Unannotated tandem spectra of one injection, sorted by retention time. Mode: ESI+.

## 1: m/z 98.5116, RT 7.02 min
#1 74.9375: 0.055
#2 86.0062: 0.246
#3 87.0034: 1.000
#4 90.9485: 0.145
#5 96.0082: 0.804
#6 97.0096: 0.321

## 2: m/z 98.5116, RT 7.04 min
#1 77.9983: 0.034
#2 79.0044: 0.043
#3 82.9953: 0.040
#4 87.0040: 1.000
#5 88.0037: 0.039
#6 89.0014: 0.041
#7 90.9474: 0.032
#8 93.0125: 0.036
#9 96.0089: 0.623
#10 97.0088: 0.225

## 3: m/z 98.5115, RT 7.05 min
#1 77.9978: 0.060
#2 86.0081: 0.094
#3 87.0043: 0.761
#4 88.0036: 0.077
#5 95.9828: 0.034
#6 96.0096: 1.000
#7 97.0088: 0.131

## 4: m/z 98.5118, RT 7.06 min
#1 74.9350: 0.040
#2 77.9999: 0.086
#3 87.0042: 1.000
#4 96.0094: 0.833
#5 97.0087: 0.250

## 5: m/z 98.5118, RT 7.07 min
#1 78.9968: 0.055
#2 87.0042: 1.000
#3 88.0041: 0.079
#4 88.9554: 0.067
#5 96.0086: 0.743
#6 97.0107: 0.163

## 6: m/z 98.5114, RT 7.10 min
#1 77.9949: 0.035
#2 86.0080: 0.057
#3 87.0039: 1.000
#4 95.0085: 0.037
#5 96.0088: 0.835
#6 97.0081: 0.190

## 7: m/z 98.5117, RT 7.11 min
#1 77.9996: 0.183
#2 80.9387: 0.033
#3 87.0034: 0.808
#4 87.0491: 0.044
#5 87.0842: 0.042
#6 88.0022: 0.071
#7 90.9486: 0.033
#8 95.0119: 0.091
#9 96.0089: 1.000
#10 97.0077: 0.092

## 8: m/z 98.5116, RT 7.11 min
#1 77.9669: 0.033
#2 78.0003: 0.082
#3 86.0053: 0.067
#4 87.0032: 1.000
#5 88.0018: 0.051
#6 94.9412: 0.031
#7 95.0106: 0.039
#8 96.0091: 0.970
#9 97.0095: 0.176

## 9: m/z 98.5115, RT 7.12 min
#1 87.0039: 1.000
#2 88.0053: 0.070
#3 93.1069: 0.079
#4 95.0113: 0.066
#5 96.0077: 0.335
#6 97.0110: 0.272

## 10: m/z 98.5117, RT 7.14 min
#1 87.0045: 1.000
#2 95.0128: 0.097
#3 96.0094: 0.764
#4 96.1302: 0.056
#5 97.0103: 0.083

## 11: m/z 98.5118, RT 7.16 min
#1 87.0030: 1.000
#2 90.9485: 0.042
#3 95.9809: 0.058
#4 96.0089: 0.378
#5 97.0074: 0.073

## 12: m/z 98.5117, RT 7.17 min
#1 77.9974: 0.067
#2 87.0034: 1.000
#3 88.9554: 0.046
#4 96.0109: 0.301
#5 97.0099: 0.109

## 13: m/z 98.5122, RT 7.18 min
#1 85.9926: 0.042
#2 87.0046: 0.802
#3 95.0089: 0.044
#4 95.0242: 0.042
#5 95.9452: 0.042
#6 96.0096: 1.000
#7 97.0072: 0.126

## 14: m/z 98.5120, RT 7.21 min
#1 86.0069: 0.272
#2 87.0047: 1.000
#3 89.9420: 0.066
#4 95.0132: 0.103
#5 96.0088: 0.621
#6 97.0074: 0.475

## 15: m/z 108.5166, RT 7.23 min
#1 77.9985: 0.042
#2 86.0062: 0.197
#3 87.0033: 0.981
#4 90.9023: 0.056
#5 90.9472: 0.042
#6 95.0105: 0.124
#7 96.0086: 1.000
#8 97.0087: 0.045
#9 98.0122: 0.138
#10 99.0125: 0.044
#11 104.0133: 0.037
#12 105.0149: 0.108

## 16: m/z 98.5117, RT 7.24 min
#1 83.9977: 0.141
#2 86.0069: 0.072
#3 87.0037: 1.000
#4 88.0038: 0.098
#5 90.9469: 0.085
#6 92.0021: 0.088
#7 96.0087: 0.467
#8 97.0096: 0.210

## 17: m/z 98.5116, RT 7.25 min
#1 78.0006: 0.097
#2 87.0037: 0.906
#3 96.0081: 1.000
#4 97.0085: 0.123

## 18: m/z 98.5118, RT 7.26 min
#1 87.0037: 1.000
#2 87.1209: 0.117
#3 90.9470: 0.080
#4 96.0079: 0.482
#5 97.0098: 0.224

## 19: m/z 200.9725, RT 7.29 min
#1 98.9737: 0.090
#2 118.9679: 0.098
#3 130.9677: 0.069
#4 132.1007: 0.073
#5 133.9500: 0.155
#6 140.9526: 0.065
#7 142.9667: 0.131
#8 144.9734: 0.086
#9 155.9680: 0.167
#10 157.9785: 0.139
#11 158.0133: 0.122
#12 158.0391: 0.069
#13 159.9425: 0.143
#14 159.9643: 0.200
#15 165.9801: 0.082
#16 166.0966: 0.049
#17 167.0689: 0.122
#18 174.9305: 0.139
#19 177.9539: 0.355
#20 177.9821: 0.375
#21 182.9575: 0.131
#22 194.9658: 0.061
#23 200.9691: 1.000

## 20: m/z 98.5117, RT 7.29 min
#1 76.0226: 0.066
#2 77.9974: 0.073
#3 87.0041: 1.000
#4 96.0099: 0.684
#5 97.0083: 0.266

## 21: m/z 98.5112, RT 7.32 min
#1 87.0024: 1.000
#2 88.9470: 0.097
#3 95.0110: 0.071
#4 96.0081: 0.909
#5 97.0083: 0.314

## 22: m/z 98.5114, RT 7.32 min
#1 78.0005: 0.118
#2 78.9951: 0.073
#3 82.9945: 0.060
#4 86.0078: 0.097
#5 87.0026: 1.000
#6 89.9612: 0.049
#7 90.9473: 0.075
#8 94.0007: 0.065
#9 96.0089: 0.692
#10 97.0100: 0.331

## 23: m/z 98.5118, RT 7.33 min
#1 78.0000: 0.033
#2 86.0068: 0.040
#3 87.0041: 0.720
#4 87.1166: 0.039
#5 89.0033: 0.052
#6 89.9475: 0.040
#7 90.9472: 0.036
#8 95.0100: 0.032
#9 96.0090: 1.000
#10 97.0089: 0.057

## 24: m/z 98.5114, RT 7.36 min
#1 87.0038: 1.000
#2 87.0288: 0.127
#3 88.0046: 0.074
#4 89.0081: 0.080
#5 89.9427: 0.080
#6 95.0812: 0.096
#7 96.0076: 0.611
#8 97.0077: 0.191

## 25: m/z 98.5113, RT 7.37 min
#1 77.9988: 0.067
#2 86.0043: 0.055
#3 87.0034: 0.908
#4 88.0051: 0.266
#5 88.0227: 0.101
#6 90.9490: 0.050
#7 95.0072: 0.055
#8 96.0085: 1.000
#9 97.0065: 0.163

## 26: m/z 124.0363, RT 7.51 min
#1 99.9476: 0.197
#2 113.9630: 0.255
#3 117.9576: 0.059
#4 124.0333: 1.000

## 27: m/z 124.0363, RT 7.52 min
#1 89.0021: 0.295
#2 99.9402: 0.116
#3 100.9408: 0.161
#4 113.9572: 0.313
#5 124.0342: 1.000

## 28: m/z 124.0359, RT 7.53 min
#1 83.0616: 0.230
#2 99.9502: 0.069
#3 108.9538: 0.091
#4 113.9665: 0.264
#5 113.9852: 0.100
#6 124.0360: 1.000

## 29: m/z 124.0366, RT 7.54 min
#1 90.9259: 0.175
#2 90.9523: 0.209
#3 113.9602: 0.226
#4 124.0362: 1.000

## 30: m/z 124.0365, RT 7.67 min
#1 90.9490: 0.202
#2 99.9465: 0.342
#3 101.0439: 0.278
#4 113.9642: 0.304
#5 117.9561: 0.152
#6 124.0342: 1.000

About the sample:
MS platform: maXis
Run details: run type: blank; method: reverse phase C18, ESI positive, maXis II
Study: twin study
MassIVE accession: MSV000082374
